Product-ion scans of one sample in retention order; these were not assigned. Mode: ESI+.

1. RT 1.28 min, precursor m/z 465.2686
(465.268, 100); (343.191, 19); (329.174, 13); (344.195, 4); (330.177, 3); (463.252, 1); (462.308, 1)

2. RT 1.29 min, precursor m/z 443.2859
(168.081, 100); (136.051, 56); (185.109, 47); (307.191, 22); (321.207, 22); (153.080, 11); (169.084, 11); (137.054, 5); (186.113, 5); (322.210, 4); (308.194, 4); (289.181, 3); (109.073, 2)

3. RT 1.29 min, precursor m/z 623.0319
(623.032, 100); (540.005, 87); (477.986, 33); (558.016, 28); (475.991, 18); (393.965, 18); (455.984, 15); (415.968, 11); (413.972, 11); (331.944, 10); (541.006, 9); (351.951, 7); (289.931, 5); (457.979, 5); (290.916, 4); (353.948, 4); (395.963, 4); (373.956, 4)

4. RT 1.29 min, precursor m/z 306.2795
(306.280, 100); (224.197, 14); (125.081, 12); (136.051, 7); (142.110, 6); (168.081, 5); (100.083, 2); (207.168, 2); (225.200, 2); (126.084, 1); (83.054, 1); (169.083, 1); (143.114, 1); (95.056, 1); (185.108, 1); (105.042, 1); (108.017, 1)

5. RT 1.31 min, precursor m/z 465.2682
(465.268, 100); (343.190, 16); (329.173, 13); (344.195, 4); (330.177, 3); (463.251, 1); (345.195, 1); (341.172, 1); (462.300, 1)

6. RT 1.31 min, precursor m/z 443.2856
(168.081, 100); (136.051, 56); (185.109, 49); (307.191, 23); (321.207, 20); (153.080, 13); (169.084, 10); (137.054, 5); (308.194, 5); (186.112, 4); (322.211, 4); (289.179, 3)

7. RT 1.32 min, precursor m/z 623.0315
(623.032, 100); (540.004, 82); (477.986, 30); (558.015, 27); (393.964, 17); (475.989, 17); (455.983, 16); (413.972, 12); (415.967, 11); (541.008, 9); (331.944, 8); (351.952, 6); (289.932, 6); (457.980, 5); (353.948, 4); (395.960, 4)

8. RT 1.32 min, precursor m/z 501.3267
(501.326, 100); (345.207, 15); (499.315, 7); (363.219, 7); (346.211, 4); (214.038, 2); (499.266, 2); (364.219, 2); (105.041, 2); (196.023, 1); (100.082, 1); (499.221, 1)

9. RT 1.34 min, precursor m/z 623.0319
(623.032, 100); (540.004, 88); (477.986, 34); (558.015, 29); (393.964, 21); (475.990, 19); (455.983, 18); (415.967, 14); (413.971, 12); (331.944, 11); (541.008, 8); (351.951, 8); (289.930, 7); (457.979, 5); (287.937, 4); (333.939, 4); (329.948, 4); (395.959, 4); (269.924, 4)

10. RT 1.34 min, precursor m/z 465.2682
(465.268, 100); (343.190, 17); (329.174, 15); (330.176, 3); (463.253, 2); (344.194, 2); (462.312, 1); (168.079, 1); (157.081, 1); (341.173, 1); (131.058, 1); (185.107, 1); (426.232, 1); (463.339, 1); (100.083, 1); (390.255, 1)

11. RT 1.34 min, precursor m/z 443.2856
(168.081, 100); (136.052, 56); (185.109, 37); (307.191, 19); (153.080, 14); (321.207, 13); (169.084, 10); (186.112, 6); (137.056, 5); (322.207, 4); (308.192, 4); (354.210, 3); (441.263, 3); (95.055, 3); (289.176, 2); (275.159, 2)

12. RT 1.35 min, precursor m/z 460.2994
(460.297, 100); (329.178, 4); (185.108, 4); (191.014, 4); (168.083, 3); (343.195, 3); (321.204, 2); (323.220, 1); (458.241, 1); (136.051, 1); (341.173, 1); (192.022, 1); (388.233, 1); (153.081, 1); (323.133, 1); (376.162, 1); (430.287, 1)

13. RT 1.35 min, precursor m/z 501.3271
(501.325, 100); (345.207, 29); (499.307, 11); (363.216, 5); (346.212, 5); (364.215, 3); (167.063, 3); (315.188, 2); (499.235, 2); (419.267, 2); (277.141, 2)

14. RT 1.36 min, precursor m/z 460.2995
(460.300, 100); (191.012, 9); (299.051, 4); (309.161, 3); (325.201, 3); (426.230, 3); (133.075, 3); (151.053, 3); (192.018, 3); (100.081, 3); (81.037, 2); (185.108, 2); (168.078, 2); (343.185, 2); (457.279, 2); (189.026, 2); (324.141, 2); (265.039, 2); (131.060, 2); (136.054, 2); (378.181, 2)

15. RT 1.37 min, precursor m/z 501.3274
(501.327, 100); (345.206, 34); (499.308, 9); (346.204, 6); (499.267, 4); (499.236, 4); (363.219, 4); (105.040, 4); (498.277, 4); (455.203, 3); (347.211, 3); (227.128, 3); (143.062, 3)

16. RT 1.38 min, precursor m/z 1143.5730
(1143.567, 100); (1115.575, 23); (795.379, 16); (1116.576, 11); (796.381, 7); (349.176, 4); (351.194, 4); (797.383, 4); (1117.579, 4); (1018.518, 4); (767.381, 4); (768.395, 3)

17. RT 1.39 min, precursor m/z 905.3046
(100.083, 100); (905.304, 31); (869.329, 28); (870.330, 13); (871.322, 12); (101.086, 7); (872.329, 4); (525.087, 3); (327.217, 3); (184.024, 3); (337.021, 2)

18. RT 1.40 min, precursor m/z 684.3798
(276.110, 100); (248.114, 87); (403.216, 61); (530.318, 24); (164.086, 20); (249.116, 19); (404.219, 16); (277.113, 15); (150.068, 11); (531.323, 7); (156.081, 7); (224.148, 5); (405.221, 3); (99.015, 3); (622.031, 3); (121.038, 3); (446.296, 2)

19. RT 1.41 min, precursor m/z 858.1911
(858.190, 100); (822.211, 73); (762.195, 69); (823.220, 41); (824.208, 37); (763.198, 28); (764.194, 28); (798.171, 19); (800.167, 13); (825.212, 10); (718.196, 8); (765.200, 7); (595.094, 6); (424.094, 6); (799.171, 5); (801.153, 3); (778.192, 3)

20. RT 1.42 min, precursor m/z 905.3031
(100.083, 100); (869.327, 30); (905.303, 26); (871.327, 15); (870.328, 13); (101.087, 6); (872.330, 5); (184.023, 3); (561.065, 3); (563.064, 2); (337.024, 2); (327.218, 2); (809.302, 2)

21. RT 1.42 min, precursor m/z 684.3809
(276.110, 100); (248.114, 81); (403.217, 51); (164.086, 24); (530.319, 23); (404.218, 16); (277.114, 16); (249.116, 11); (531.326, 8); (156.080, 7); (165.090, 4); (446.292, 3); (224.146, 3); (150.070, 3); (405.222, 3); (128.081, 2); (121.038, 2); (282.151, 2)

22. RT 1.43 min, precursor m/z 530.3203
(248.113, 100); (164.085, 55); (276.109, 46); (249.117, 18); (403.214, 12); (224.149, 6); (527.260, 6); (305.110, 5); (285.167, 5); (192.079, 5); (277.114, 5); (105.043, 4)

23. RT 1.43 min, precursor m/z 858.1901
(858.194, 100); (762.192, 86); (822.213, 64); (763.194, 32); (823.219, 32); (824.215, 29); (764.188, 24); (800.163, 14); (798.175, 12); (825.219, 11); (765.192, 7); (801.182, 6); (799.173, 5); (720.199, 5); (458.130, 4); (405.180, 4); (690.138, 3); (424.090, 3); (718.213, 3); (802.181, 3); (855.489, 3)

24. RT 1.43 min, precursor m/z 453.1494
(100.083, 100); (184.023, 91); (166.011, 30); (171.986, 24); (107.058, 18); (337.020, 16); (355.031, 14); (451.241, 10); (135.056, 7); (341.127, 7); (186.022, 5); (153.974, 5); (415.246, 5); (120.075, 5); (109.073, 4); (450.231, 4); (185.028, 4); (391.219, 4); (168.080, 4); (220.092, 4)

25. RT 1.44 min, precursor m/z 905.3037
(100.083, 100); (869.328, 30); (905.303, 23); (871.322, 14); (870.332, 13); (101.086, 7); (184.022, 4); (872.325, 4); (561.066, 3); (525.088, 3); (171.984, 2); (267.193, 2)

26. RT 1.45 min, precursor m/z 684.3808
(276.110, 100); (248.113, 89); (403.216, 62); (164.086, 25); (530.320, 23); (277.115, 17); (404.219, 14); (249.117, 14); (156.079, 9); (531.320, 7); (128.081, 5); (224.149, 4); (446.300, 3); (150.069, 3); (622.027, 3); (165.089, 2); (405.225, 2); (283.189, 2)

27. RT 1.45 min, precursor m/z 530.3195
(248.113, 100); (164.085, 67); (276.109, 34); (249.116, 21); (403.216, 17); (277.112, 12); (165.091, 9); (527.302, 6); (224.142, 5); (121.038, 5); (159.091, 5)

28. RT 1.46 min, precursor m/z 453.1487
(100.083, 100); (184.023, 97); (107.057, 43); (337.018, 25); (166.010, 23); (171.987, 15); (355.036, 14); (341.128, 13); (153.972, 7); (451.183, 7); (143.035, 7); (451.219, 7); (185.028, 7); (388.173, 6); (186.020, 6); (105.040, 5); (220.090, 5); (91.024, 5); (451.280, 5); (149.036, 5); (415.236, 4); (173.980, 4)

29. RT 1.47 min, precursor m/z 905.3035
(100.083, 100); (869.325, 34); (905.304, 23); (870.332, 14); (871.326, 10); (101.086, 7); (872.325, 6); (561.066, 3); (267.190, 3); (184.023, 3); (525.086, 3); (337.024, 2); (166.013, 2)

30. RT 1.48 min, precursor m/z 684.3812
(248.113, 100); (276.110, 99); (403.215, 50); (164.085, 28); (530.320, 28); (404.221, 21); (249.117, 18); (277.111, 16); (156.079, 9); (531.326, 9); (224.149, 6); (283.189, 3); (157.084, 3); (405.225, 3); (255.190, 3); (278.117, 3); (446.299, 2); (128.082, 2); (121.039, 2)

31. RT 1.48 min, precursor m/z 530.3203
(248.113, 100); (276.110, 44); (164.085, 35); (403.215, 20); (483.279, 12); (105.043, 12); (309.167, 9); (249.118, 9); (277.111, 8); (411.225, 8); (404.221, 6); (165.089, 6); (139.013, 6); (528.244, 6)

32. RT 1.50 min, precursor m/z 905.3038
(100.083, 100); (869.327, 27); (905.306, 25); (870.334, 14); (871.330, 13); (872.332, 6); (101.086, 5); (337.024, 4); (525.086, 4); (327.218, 3); (85.057, 3); (561.070, 3); (184.030, 2)

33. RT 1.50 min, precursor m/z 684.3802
(248.113, 100); (276.110, 97); (403.217, 60); (530.320, 32); (164.086, 25); (277.112, 24); (404.219, 15); (249.117, 15); (224.148, 10); (531.324, 7); (156.080, 6); (405.223, 4); (622.026, 4); (278.116, 4); (283.188, 3); (128.081, 3); (255.194, 3); (446.297, 3); (100.086, 2); (532.325, 2); (225.149, 2); (121.038, 2)

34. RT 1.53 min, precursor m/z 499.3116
(499.312, 100); (361.201, 19); (345.206, 17); (497.296, 7); (362.204, 5); (346.211, 3); (327.172, 1); (497.246, 1); (363.192, 1); (325.134, 1); (359.190, 1); (181.083, 1); (102.064, 1); (291.167, 1); (163.054, 1); (109.075, 1); (131.059, 1); (187.094, 1); (343.188, 1); (127.086, 1); (151.092, 1)

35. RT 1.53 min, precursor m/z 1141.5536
(1141.552, 100); (1113.559, 35); (1114.561, 22); (793.369, 10); (1115.565, 9); (765.379, 9); (1016.512, 7); (349.176, 5); (1044.504, 5); (1045.515, 4); (890.426, 4); (668.318, 4); (794.375, 4); (766.382, 4); (418.241, 3); (295.165, 3); (1116.562, 3); (514.241, 3); (1017.509, 3); (696.313, 2); (252.123, 2); (663.327, 2)

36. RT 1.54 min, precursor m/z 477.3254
(168.081, 100); (185.109, 77); (343.189, 59); (136.051, 56); (323.223, 44); (339.218, 39); (340.221, 16); (169.085, 14); (186.110, 13); (153.079, 12); (344.193, 12); (109.074, 9); (137.052, 6); (324.228, 5); (321.207, 4); (127.086, 4); (341.227, 3); (475.251, 3); (345.197, 3); (139.085, 3); (105.038, 3); (307.194, 2)

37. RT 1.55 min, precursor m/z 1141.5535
(1141.553, 100); (1113.557, 29); (1114.561, 20); (765.375, 11); (1115.566, 8); (793.372, 8); (349.180, 6); (1044.494, 5); (766.375, 4); (794.372, 4); (668.321, 4); (295.165, 4); (1016.501, 4); (321.181, 3); (696.314, 3); (1045.507, 3); (890.420, 3); (1017.513, 3); (947.446, 3); (252.121, 3); (600.314, 2); (663.326, 2)

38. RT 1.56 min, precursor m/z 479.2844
(479.284, 100); (343.190, 23); (168.080, 8); (185.109, 6); (344.194, 5); (339.218, 4); (136.051, 4); (323.223, 3); (169.084, 1); (153.080, 1); (340.221, 1); (477.268, 1); (327.159, 1); (345.196, 1); (324.224, 1)

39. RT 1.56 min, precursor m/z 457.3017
(168.081, 100); (321.207, 55); (185.109, 53); (136.051, 49); (322.210, 14); (153.079, 12); (169.084, 11); (186.112, 6); (137.055, 4); (109.073, 3); (289.179, 3); (95.056, 2)

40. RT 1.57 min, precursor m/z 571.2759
(321.182, 100); (349.178, 73); (418.238, 39); (172.092, 24); (322.186, 19); (252.119, 16); (70.031, 16); (446.232, 15); (497.214, 14); (224.124, 14); (317.117, 13); (383.182, 13); (350.183, 12); (514.240, 9); (395.163, 8); (419.243, 7); (334.653, 6); (383.684, 6); (515.296, 6); (181.079, 6); (182.062, 5); (449.244, 5)

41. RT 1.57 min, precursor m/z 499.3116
(499.310, 100); (345.205, 17); (361.203, 14); (362.208, 4); (497.293, 4); (346.210, 2); (344.190, 2); (168.082, 2); (343.189, 2); (496.283, 1); (347.215, 1); (105.041, 1); (95.017, 1); (359.180, 1); (147.094, 1); (327.175, 1); (409.098, 1)

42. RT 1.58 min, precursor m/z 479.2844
(479.284, 100); (343.191, 23); (344.194, 5); (168.081, 2); (185.109, 2); (477.269, 1); (136.051, 1); (323.223, 1); (339.218, 1); (345.197, 1)

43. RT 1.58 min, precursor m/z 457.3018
(168.081, 100); (321.207, 57); (185.109, 56); (136.051, 51); (322.210, 13); (153.079, 12); (169.084, 10); (186.112, 6); (137.055, 4); (289.179, 3); (109.073, 3); (95.055, 2)

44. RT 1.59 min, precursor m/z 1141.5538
(1141.552, 100); (1113.559, 30); (1114.562, 20); (793.370, 9); (765.373, 8); (1115.562, 7); (1044.501, 6); (349.179, 5); (1016.501, 4); (794.372, 4); (321.183, 4); (766.377, 4); (696.318, 3); (1045.503, 3); (890.423, 3); (668.321, 3); (663.328, 3); (295.167, 3); (947.445, 2); (252.119, 2); (418.238, 2); (1116.570, 2)

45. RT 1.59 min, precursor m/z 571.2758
(321.182, 100); (349.179, 72); (418.239, 40); (172.091, 26); (322.185, 19); (350.182, 17); (446.235, 16); (383.181, 16); (252.120, 15); (317.118, 15); (70.031, 14); (497.216, 14); (224.123, 13); (419.242, 11); (514.245, 9); (395.165, 9); (181.078, 6); (383.684, 6); (182.059, 5); (173.095, 5); (498.215, 5); (334.655, 5)

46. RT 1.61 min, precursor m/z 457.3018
(168.081, 100); (185.109, 53); (136.051, 51); (321.207, 47); (153.080, 12); (169.084, 11); (322.210, 11); (186.112, 6); (137.055, 5); (109.073, 3); (289.179, 2); (95.056, 2)

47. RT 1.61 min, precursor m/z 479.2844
(479.284, 100); (343.190, 23); (344.194, 5); (477.269, 1); (168.081, 1); (476.275, 1); (345.197, 1); (185.108, 1); (476.777, 1); (341.175, 1); (136.051, 1)

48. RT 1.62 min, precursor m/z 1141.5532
(1141.553, 100); (1113.557, 30); (1114.562, 19); (793.371, 10); (765.375, 8); (1115.565, 8); (1044.497, 5); (794.375, 5); (349.179, 4); (766.377, 4); (668.323, 4); (1016.501, 3); (1045.504, 3); (321.183, 3); (696.317, 3); (890.426, 3); (295.165, 2); (252.118, 2); (663.328, 2); (947.445, 2); (1017.507, 2); (1116.566, 2)

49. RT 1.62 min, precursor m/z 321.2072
(168.081, 100); (136.051, 83); (185.109, 19); (169.084, 8); (153.080, 8); (137.055, 7); (108.053, 7); (95.056, 3); (150.068, 3); (109.073, 2); (81.038, 2); (108.017, 2); (321.206, 2)

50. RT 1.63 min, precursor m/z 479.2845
(479.284, 100); (343.190, 23); (344.193, 5); (477.269, 2); (476.274, 1); (476.776, 1); (168.081, 1); (341.175, 1); (345.196, 1)

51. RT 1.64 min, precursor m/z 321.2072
(168.081, 100); (136.051, 81); (185.109, 18); (169.085, 8); (153.079, 8); (137.055, 6); (108.053, 6); (95.055, 4); (67.020, 3); (81.038, 2); (108.016, 2); (321.206, 2); (109.073, 2)

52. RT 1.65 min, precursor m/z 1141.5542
(1141.553, 100); (1113.558, 30); (1114.561, 19); (793.369, 8); (765.377, 8); (1115.563, 7); (1044.500, 7); (349.178, 5); (794.371, 5); (668.323, 4); (1045.503, 4); (766.379, 4); (1016.506, 3); (890.426, 3); (947.442, 3); (696.319, 3); (321.182, 3); (295.165, 3); (663.328, 3); (446.237, 2); (891.426, 2); (919.453, 2)

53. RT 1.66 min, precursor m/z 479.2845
(479.285, 100); (343.190, 22); (344.194, 5); (477.269, 3); (341.175, 1); (476.276, 1); (345.197, 1); (476.778, 1)

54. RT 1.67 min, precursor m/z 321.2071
(168.081, 100); (136.051, 77); (185.109, 18); (169.084, 9); (137.055, 7); (153.079, 6); (108.052, 5); (95.056, 3); (109.073, 3); (150.069, 3); (81.038, 3); (67.020, 2); (93.039, 2)

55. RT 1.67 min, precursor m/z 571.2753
(321.182, 100); (349.179, 66); (418.239, 42); (172.093, 23); (322.185, 19); (70.031, 18); (497.215, 17); (252.120, 16); (383.183, 16); (350.182, 15); (317.118, 12); (446.233, 12); (224.124, 12); (514.241, 11); (419.244, 10); (395.164, 9); (515.293, 7); (181.078, 7); (295.166, 7); (383.686, 6); (334.653, 6); (515.246, 5)

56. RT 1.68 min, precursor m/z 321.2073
(168.081, 100); (136.051, 80); (185.109, 17); (137.056, 8); (169.085, 8); (153.080, 7); (108.053, 5); (109.074, 3); (95.056, 3); (93.040, 3); (81.038, 3); (150.068, 2); (321.206, 2); (67.020, 2)

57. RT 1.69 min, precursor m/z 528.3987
(100.083, 100); (214.163, 91); (242.160, 87); (156.116, 27); (243.163, 13); (215.166, 12); (101.086, 7); (157.118, 3); (355.251, 2)

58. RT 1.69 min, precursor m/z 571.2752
(321.182, 100); (349.178, 84); (418.238, 44); (172.091, 28); (322.185, 18); (446.234, 15); (350.183, 15); (70.031, 14); (497.214, 14); (419.241, 13); (383.185, 13); (252.119, 12); (317.117, 12); (514.240, 11); (395.168, 11); (224.125, 8); (515.247, 7); (173.095, 7); (543.289, 7); (334.657, 6); (396.171, 6); (295.168, 6)

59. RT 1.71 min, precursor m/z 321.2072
(168.081, 100); (136.051, 86); (185.109, 16); (169.085, 10); (137.055, 9); (153.080, 9); (108.053, 7); (109.073, 4); (67.020, 4); (150.069, 3); (108.016, 3); (81.037, 3); (93.039, 3); (95.055, 2); (186.111, 2)

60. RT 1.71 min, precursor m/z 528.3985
(214.163, 100); (100.083, 93); (242.160, 86); (156.116, 26); (243.163, 14); (215.167, 14); (101.087, 8); (157.120, 3)

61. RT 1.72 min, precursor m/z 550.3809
(550.381, 100); (264.143, 42); (155.046, 40); (282.155, 38); (154.062, 27); (395.245, 22); (393.140, 12); (196.077, 11); (156.116, 9); (375.127, 8); (257.043, 8); (436.309, 7); (265.147, 7); (242.163, 6); (479.285, 6); (394.143, 5); (178.064, 5); (283.160, 5); (214.164, 5); (548.366, 4); (480.287, 4); (396.247, 4)

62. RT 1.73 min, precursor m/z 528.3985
(100.083, 100); (214.163, 95); (242.160, 81); (156.116, 29); (215.166, 14); (243.163, 12); (101.086, 6); (157.119, 3)

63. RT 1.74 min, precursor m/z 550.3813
(550.380, 100); (264.144, 48); (282.155, 42); (155.046, 39); (154.062, 27); (395.244, 22); (196.076, 11); (156.116, 9); (436.308, 9); (393.138, 9); (242.160, 8); (265.148, 7); (283.156, 6); (548.367, 6); (214.162, 5); (375.127, 5); (257.045, 4); (396.250, 4); (100.083, 4); (178.063, 4); (156.049, 3); (178.100, 3)

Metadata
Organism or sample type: Moorena bouillonii
Instrument: impact HD
Latitude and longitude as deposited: 13.44 N, 144.63 E
Extract: dichloromethane-methanol (2:1)
Material: cyanobacterial biomass
Setting: Guam
Shrimp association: shrimp
Data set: Moorena bouillonii extracts
